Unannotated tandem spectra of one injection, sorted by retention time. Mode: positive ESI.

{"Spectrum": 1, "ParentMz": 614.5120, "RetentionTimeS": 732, "peaks": [[246.147, 2], [362.234, 6], [472.374, 6], [473.379, 2], [578.499, 2], [612.457, 2], [614.513, 100]]}

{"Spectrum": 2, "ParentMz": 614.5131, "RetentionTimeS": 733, "peaks": [[221.101, 3], [362.234, 6], [363.235, 7], [472.376, 8], [555.434, 3], [614.512, 100]]}

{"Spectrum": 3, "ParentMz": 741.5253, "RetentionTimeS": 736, "peaks": [[563.371, 6], [569.454, 6], [584.378, 5], [591.388, 6], [651.426, 6], [655.490, 26], [656.496, 9], [723.478, 6], [739.501, 7], [741.525, 100]]}

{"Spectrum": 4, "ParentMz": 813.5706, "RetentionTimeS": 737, "peaks": [[447.293, 89], [491.318, 75], [549.356, 100], [607.403, 67], [621.414, 71], [665.448, 93], [666.444, 78], [679.454, 82], [723.481, 81], [811.314, 95]]}

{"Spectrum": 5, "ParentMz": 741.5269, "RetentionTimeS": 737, "peaks": [[433.274, 5], [482.312, 4], [491.317, 4], [505.328, 6], [562.870, 5], [606.386, 5], [655.490, 24], [656.490, 16], [666.450, 5], [741.529, 100]]}

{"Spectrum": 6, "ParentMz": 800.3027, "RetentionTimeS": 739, "peaks": [[161.116, 59], [309.277, 84], [505.334, 61], [563.377, 80], [621.421, 59], [665.448, 74], [679.459, 85], [723.486, 69], [737.500, 67], [800.307, 100]]}

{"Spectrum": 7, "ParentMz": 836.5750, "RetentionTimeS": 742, "peaks": [[233.175, 64], [447.289, 72], [518.341, 57], [549.363, 65], [607.409, 57], [665.451, 70], [723.483, 100], [815.809, 60], [835.074, 84], [836.578, 78]]}

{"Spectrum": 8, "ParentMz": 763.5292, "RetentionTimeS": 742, "peaks": [[447.292, 63], [453.287, 61], [491.314, 55], [505.338, 54], [549.357, 63], [665.446, 100], [679.460, 66], [709.468, 65], [759.564, 62], [763.526, 87]]}

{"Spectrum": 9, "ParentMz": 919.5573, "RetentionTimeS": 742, "peaks": [[477.267, 20], [506.266, 20], [536.239, 18], [551.263, 24], [563.267, 18], [578.288, 25], [591.262, 23], [604.273, 17], [917.569, 18], [919.559, 100]]}

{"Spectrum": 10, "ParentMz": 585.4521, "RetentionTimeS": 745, "peaks": [[333.178, 3], [585.452, 100]]}

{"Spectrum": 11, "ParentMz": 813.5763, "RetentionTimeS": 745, "peaks": [[175.134, 100], [505.338, 78], [621.422, 68], [679.468, 82], [709.474, 61], [723.491, 82], [781.529, 86], [810.561, 66], [811.064, 78], [812.054, 69]]}

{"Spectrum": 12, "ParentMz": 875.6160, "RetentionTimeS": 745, "peaks": [[447.294, 24], [549.367, 25], [607.406, 28], [621.417, 30], [665.453, 28], [872.850, 36], [873.120, 42], [873.357, 30], [873.862, 27], [874.100, 100]]}

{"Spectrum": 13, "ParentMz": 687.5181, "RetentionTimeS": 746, "peaks": [[250.168, 4], [283.264, 4], [284.264, 4], [431.277, 5], [489.822, 5], [511.837, 4], [533.348, 7], [533.859, 4], [563.364, 4], [687.519, 100]]}

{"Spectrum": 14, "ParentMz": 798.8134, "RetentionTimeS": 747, "peaks": [[117.090, 72], [175.132, 69], [233.175, 74], [447.300, 71], [505.336, 85], [563.376, 87], [598.399, 71], [621.416, 100], [781.530, 85], [795.545, 87]]}

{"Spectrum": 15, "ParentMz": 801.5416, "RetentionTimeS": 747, "peaks": [[117.092, 22], [447.292, 21], [505.337, 21], [549.363, 21], [563.372, 23], [607.401, 19], [621.417, 25], [665.442, 27], [782.527, 20], [801.545, 100]]}

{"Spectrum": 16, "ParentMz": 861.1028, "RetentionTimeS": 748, "peaks": [[491.316, 51], [533.343, 54], [621.417, 59], [665.446, 65], [723.486, 100], [767.510, 48], [781.526, 53], [825.552, 48], [827.060, 49], [861.109, 60]]}

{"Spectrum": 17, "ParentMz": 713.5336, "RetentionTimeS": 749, "peaks": [[175.131, 1], [309.279, 1], [504.827, 1], [505.334, 1], [549.363, 1], [562.881, 1], [621.421, 1], [707.476, 1], [709.473, 1], [713.535, 100]]}

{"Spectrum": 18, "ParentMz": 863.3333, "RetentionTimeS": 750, "peaks": [[233.176, 9], [563.376, 9], [607.406, 9], [723.485, 9], [781.531, 8], [795.531, 8], [825.553, 10], [861.101, 9], [861.347, 14], [863.336, 100]]}

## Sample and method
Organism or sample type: Cyanobacteria
MS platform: maXis
Dataset: Cyanobacteria Plate 32 33 34
MassIVE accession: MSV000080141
